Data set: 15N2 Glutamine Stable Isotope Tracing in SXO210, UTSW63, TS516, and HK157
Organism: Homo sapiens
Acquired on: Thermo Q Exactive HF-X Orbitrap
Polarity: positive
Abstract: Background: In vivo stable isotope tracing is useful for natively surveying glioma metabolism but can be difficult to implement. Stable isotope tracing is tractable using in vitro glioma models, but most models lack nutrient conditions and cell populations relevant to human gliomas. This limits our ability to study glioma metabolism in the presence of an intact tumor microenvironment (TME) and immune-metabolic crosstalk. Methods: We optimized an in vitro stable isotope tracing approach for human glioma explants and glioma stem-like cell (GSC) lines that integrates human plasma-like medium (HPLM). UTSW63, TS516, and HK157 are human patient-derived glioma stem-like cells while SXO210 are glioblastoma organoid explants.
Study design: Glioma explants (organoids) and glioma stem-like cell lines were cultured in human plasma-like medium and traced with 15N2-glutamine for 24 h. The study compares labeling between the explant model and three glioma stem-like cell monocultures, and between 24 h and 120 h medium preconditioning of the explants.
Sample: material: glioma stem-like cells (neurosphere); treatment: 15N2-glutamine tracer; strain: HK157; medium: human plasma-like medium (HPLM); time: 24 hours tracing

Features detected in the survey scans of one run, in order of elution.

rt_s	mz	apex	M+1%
509	326.998	2.6e4	-
509	348.069	2.6e4	-
509	328.124	2.5e4	-
509	742.999	2.3e4	-
510	375.007	3.3e5	-
510	160.901	2.2e5	-
510	390.981	2.1e5	-
510	304.898	9.6e4	-
510	320.872	7.1e4	-
510	287.054	6.9e4	-
510	322.909	6.4e4	-
510	412.962	6.1e4	-
510	683.061	6.0e4	-
510	396.989	5.9e4	-
510	335.036	5.4e4	-
510	406.955	4.7e4	-
510	382.875	4.6e4	-
510	428.937	4.1e4	-
510	337.886	2.8e4	-
510	370.997	2.7e4	-
510	368.000	2.6e4	-
510	336.846	2.6e4	-
510	172.096	2.4e4	-
510	396.915	2.4e4	-
512	128.953	3.4e5	-
512	205.081	2.0e5	-
512	96.921	1.6e5	-
512	94.929	1.2e5	-
512	217.081	1.2e5	-
512	112.895	1.1e5	-
512	293.096	1.1e5	-
512	338.883	7.6e4	-
512	349.054	7.6e4	-
512	310.112	7.4e4	-
512	337.048	7.3e4	-
512	292.101	6.7e4	-
512	74.097	5.5e4	-
512	349.006	4.7e4	-
512	398.849	4.6e4	-
512	260.906	3.9e4	-
512	255.037	3.5e4	-
512	289.160	3.0e4	-
512	442.855	2.9e4	-
512	426.882	2.3e4	-
512	332.094	2.2e4	-
512	254.979	2.2e4	-
513	315.066	1.9e5	16
513	346.019	6.4e4	-
513	375.936	3.5e4	-
513	380.867	3.3e4	-
513	162.899	2.9e4	-
513	176.875	2.6e4	-
513	184.919	2.2e4	-
513	213.123	2.1e4	-
514	262.150	5.5e4	-
514	303.902	3.6e4	-
514	239.063	3.2e4	-
515	122.106	6.6e4	-
515	122.085	3.3e4	-
515	219.097	3.2e4	-
515	200.102	3.0e4	-
515	240.010	2.3e4	-
516	228.026	2.4e5	-
516	472.062	1.9e5	12
516	494.043	1.1e5	-
516	263.966	1.0e5	-
516	239.919	9.5e4	-
516	363.968	5.5e4	-
516	269.098	5.2e4	-
516	531.999	5.1e4	-
516	516.026	4.8e4	-
516	172.060	4.3e4	-
516	367.939	3.9e4	-
516	261.155	3.8e4	-
516	82.052	2.9e4	-
516	241.030	2.8e4	-
516	263.938	2.7e4	-
516	510.017	2.7e4	-
516	139.050	2.5e4	-
517	207.971	2.4e5	-
517	223.945	2.3e5	-
517	327.008	2.1e5	-
517	364.993	1.6e5	-
517	364.964	1.5e5	-
517	220.003	1.4e5	-
517	217.937	1.1e5	-
517	468.966	1.1e5	-
517	205.034	1.0e5	-
517	279.940	8.0e4	-
517	342.982	7.4e4	-
517	386.974	6.3e4	-
517	124.937	6.0e4	-
517	369.007	5.8e4	-
517	260.052	5.3e4	-
517	379.941	5.2e4	-
517	402.948	3.5e4	-
517	361.932	3.5e4	-
517	338.340	3.2e4	-
517	344.962	3.2e4	-
517	299.120	3.0e4	-
517	206.066	2.8e4	-
517	234.034	2.8e4	-
517	94.045	2.7e4	-
517	303.176	2.6e4	-
519	305.026	2.4e5	-
519	277.138	1.6e5	-
519	120.966	1.6e5	-
519	343.011	1.5e5	-
519	241.984	1.3e5	-
519	348.990	1.2e5	-
519	345.958	7.4e4	-
519	488.000	6.3e4	-
519	466.018	5.8e4	-
519	271.103	5.6e4	-
519	339.948	5.0e4	-
519	203.962	3.7e4	-
519	509.982	3.6e4	-
519	262.102	3.5e4	-
519	424.062	3.3e4	-
519	484.939	3.0e4	-
519	383.914	3.0e4	-
519	370.972	2.7e4	-
519	284.084	2.3e4	-
520	257.959	5.5e4	-
520	446.984	5.0e4	-
520	490.947	4.8e4	-
520	380.937	4.6e4	-
520	380.966	4.4e4	-
520	506.921	4.1e4	-
520	315.093	3.2e4	-
520	323.976	3.1e4	-
520	282.034	3.0e4	-
520	167.979	2.8e4	-
520	467.969	2.5e4	-
521	239.068	3.0e5	-
521	384.113	8.5e4	-
521	142.030	7.1e4	-
521	218.124	4.0e4	-
521	509.008	4.0e4	-
521	255.063	3.9e4	-
521	118.068	3.1e4	-
521	72.044	3.0e4	-
521	156.113	2.8e4	-
521	285.948	2.7e4	-
522	136.061	2.3e5	-
522	277.024	1.5e5	-
522	261.051	1.2e5	-
522	367.990	5.7e4	-
522	452.015	4.1e4	-
522	383.964	3.3e4	-
522	311.133	2.8e4	-
522	166.086	2.8e4	-
523	346.008	3.2e5	9
523	298.095	1.7e5	-
523	401.138	1.1e5	-
523	252.048	8.5e4	-
523	390.011	7.7e4	-
523	122.106	7.5e4	-
523	401.148	4.7e4	-
523	599.091	4.4e4	-
523	467.989	3.4e4	-
523	235.091	3.3e4	-
523	122.089	3.2e4	-
523	403.012	2.7e4	-
523	150.026	2.5e4	-
523	151.096	2.3e4	-
524	219.026	3.2e5	-
524	383.114	1.3e5	-
524	352.056	9.5e4	-
524	312.176	6.6e4	-
524	502.037	6.4e4	-
524	314.073	4.3e4	-
524	258.108	3.9e4	-
524	264.089	3.8e4	-
524	405.945	3.5e4	-
524	263.060	3.3e4	-
524	251.030	3.3e4	-
524	162.033	2.9e4	-
524	284.052	2.9e4	-
524	259.922	2.1e4	-
526	253.043	2.9e5	-
526	136.061	2.3e5	-
526	209.058	2.0e5	-
526	244.078	1.7e5	-
526	276.118	1.6e5	-
526	306.057	1.0e5	-
526	422.957	4.9e4	-
526	518.010	4.7e4	-
526	524.018	3.8e4	-
526	281.028	3.8e4	-
526	558.032	3.2e4	-
527	376.992	3.1e5	-
527	480.055	2.3e5	15
527	458.073	2.0e5	-
527	227.063	1.2e5	-
527	79.989	1.1e5	-
527	496.029	1.1e5	-
527	541.080	9.8e4	-
527	268.102	8.7e4	-
527	247.014	7.0e4	-
527	243.037	6.8e4	-
527	231.040	6.6e4	-
527	251.096	5.8e4	-
527	329.007	5.7e4	-
527	344.981	5.5e4	-
527	307.025	5.4e4	-
527	277.061	4.5e4	-
527	391.100	4.1e4	-
527	198.097	3.6e4	-
527	297.081	3.4e4	-
528	361.018	1.9e5	-
528	194.102	1.7e5	-
528	232.060	1.6e5	-
528	122.056	8.3e4	-
528	655.083	8.1e4	-
528	271.015	4.5e4	-
528	693.039	4.1e4	-
528	187.071	3.9e4	-
528	322.999	3.7e4	-
528	299.099	3.7e4	-
528	344.013	2.6e4	-
529	248.034	1.6e5	-
529	176.091	1.6e5	-
529	257.974	9.9e4	-
529	242.000	6.1e4	-
529	106.107	4.6e4	-
529	671.058	4.1e4	-
529	120.011	4.1e4	-
530	235.992	3.2e5	-
530	134.044	2.6e5	-
530	136.061	2.1e5	-
530	285.105	9.5e4	-
530	204.134	9.4e4	-
530	251.966	8.0e4	-
530	301.078	7.1e4	-
530	514.084	6.8e4	-
530	397.025	4.7e4	-
530	506.091	3.6e4	-
530	453.035	3.5e4	-
530	200.091	3.5e4	-
530	112.112	3.2e4	-
530	184.063	2.9e4	-
531	528.089	3.1e5	-
531	550.071	2.6e5	-
531	158.044	1.4e5	-
531	572.053	9.4e4	-
531	750.157	8.1e4	-
531	492.239	7.3e4	-
531	100.075	6.7e4	-
531	236.072	6.0e4	-
531	262.139	5.5e4	-
531	232.140	5.3e4	-
531	347.024	2.6e4	-
533	152.022	3.0e5	-
533	210.079	2.5e5	-
533	335.072	2.4e5	-
533	198.088	2.0e5	-
533	213.039	2.0e5	-
533	353.061	1.7e5	-
533	276.154	1.5e5	-
533	739.124	1.3e5	-
533	539.122	1.2e5	-
533	483.015	9.8e4	-
533	224.071	9.1e4	-
533	194.032	8.6e4	-
533	199.107	8.3e4	-
533	761.106	6.8e4	-
533	160.060	6.1e4	-
533	304.160	6.1e4	-
533	213.159	5.8e4	-
533	204.097	5.3e4	-
533	235.092	4.8e4	-
533	333.167	4.7e4	-
533	262.102	3.9e4	-
533	577.076	3.8e4	-
533	89.034	3.6e4	-
533	393.992	3.4e4	-
533	180.903	3.3e4	-
533	207.158	3.0e4	-
533	680.083	3.0e4	-
533	298.985	2.5e4	-
534	434.108	2.0e5	-
534	262.050	1.9e5	-
534	195.016	1.4e5	-
534	403.130	1.4e5	-
534	461.033	1.3e5	-
534	224.837	1.2e5	-
534	312.001	1.2e5	-
534	456.090	1.2e5	-
534	467.041	1.1e5	-
534	656.094	1.0e5	-
534	588.027	9.6e4	-
534	658.100	8.6e4	-
534	505.026	8.0e4	-
534	468.120	8.0e4	-
534	317.961	7.6e4	-
534	269.943	6.9e4	-
534	301.042	6.9e4	-
534	122.078	6.4e4	-
534	123.979	5.5e4	-
534	239.105	4.6e4	-
534	760.582	4.2e4	-
534	213.094	3.8e4	-
534	561.104	3.7e4	-
534	122.088	3.6e4	-
534	325.101	3.6e4	-
534	345.086	3.4e4	-
534	228.195	3.4e4	-
534	464.233	3.3e4	-
534	491.031	2.6e4	-
535	290.019	3.1e5	-
535	566.045	1.7e5	-
535	283.011	1.5e5	-
535	97.028	9.5e4	-
535	483.043	9.4e4	-
535	327.975	8.0e4	-
535	185.076	7.8e4	-
535	357.054	7.1e4	-
535	84.081	6.8e4	-
535	375.042	6.2e4	-
535	100.112	6.0e4	-
535	568.042	5.9e4	-
535	293.991	5.8e4	-
535	200.058	5.4e4	-
535	90.074	4.8e4	-
535	122.074	4.1e4	-
535	170.011	3.8e4	-
535	157.108	3.5e4	-
535	469.048	3.5e4	-
535	77.619	3.2e4	-
535	78.768	2.6e4	-
536	447.065	3.4e5	-
536	346.039	2.9e5	-
536	267.037	2.6e5	-
536	223.081	1.7e5	-
536	223.014	8.9e4	-
536	304.993	8.7e4	-
536	223.137	8.5e4	-
536	325.042	7.0e4	-
536	229.021	7.0e4	-
536	256.006	6.6e4	-
536	223.056	5.1e4	-
536	275.951	4.7e4	-
536	564.061	4.4e4	-
536	610.008	4.3e4	-
536	195.122	3.8e4	-
536	106.066	3.6e4	-
536	197.053	3.6e4	-
536	89.079	3.4e4	-
537	426.989	2.1e5	-
537	186.075	1.9e5	-
537	144.065	1.4e5	-
537	362.014	9.0e4	-
537	289.019	8.4e4	-
537	177.086	6.4e4	-
537	830.152	4.9e4	-
537	383.995	4.3e4	-
537	117.065	4.0e4	-
537	487.162	3.8e4	-
537	863.086	3.6e4	-
537	311.133	2.4e4	-
537	109.101	2.3e4	-
538	376.992	3.2e5	-
538	608.086	2.3e5	31
538	378.989	1.5e5	-
538	646.041	1.1e5	-
538	96.044	9.1e4	-
538	398.974	8.7e4	-
538	380.987	8.2e4	-
538	768.119	6.6e4	-
538	394.963	6.5e4	-
538	442.963	6.4e4	-
538	126.055	6.3e4	-
538	405.008	6.3e4	-
538	414.947	5.7e4	-
538	130.061	5.6e4	-
538	392.983	4.1e4	-
538	396.961	3.6e4	-
538	436.930	3.4e4	-
538	250.024	3.4e4	-
538	274.273	2.8e4	-
538	270.147	2.5e4	-
539	138.054	3.1e5	-
539	630.068	2.4e5	23
539	652.049	1.7e5	-
539	668.024	1.1e5	-
539	392.965	1.1e5	-
539	690.006	5.1e4	-
539	119.081	4.0e4	-
539	400.970	3.9e4	-
539	168.065	3.2e4	-
539	223.945	3.1e4	-
539	892.287	3.0e4	-
541	213.047	1.1e5	-
541	214.968	1.0e5	-
541	674.031	5.7e4	-
541	144.982	4.7e4	-
541	252.048	4.3e4	-
541	321.128	4.2e4	-
541	402.969	2.6e4	-
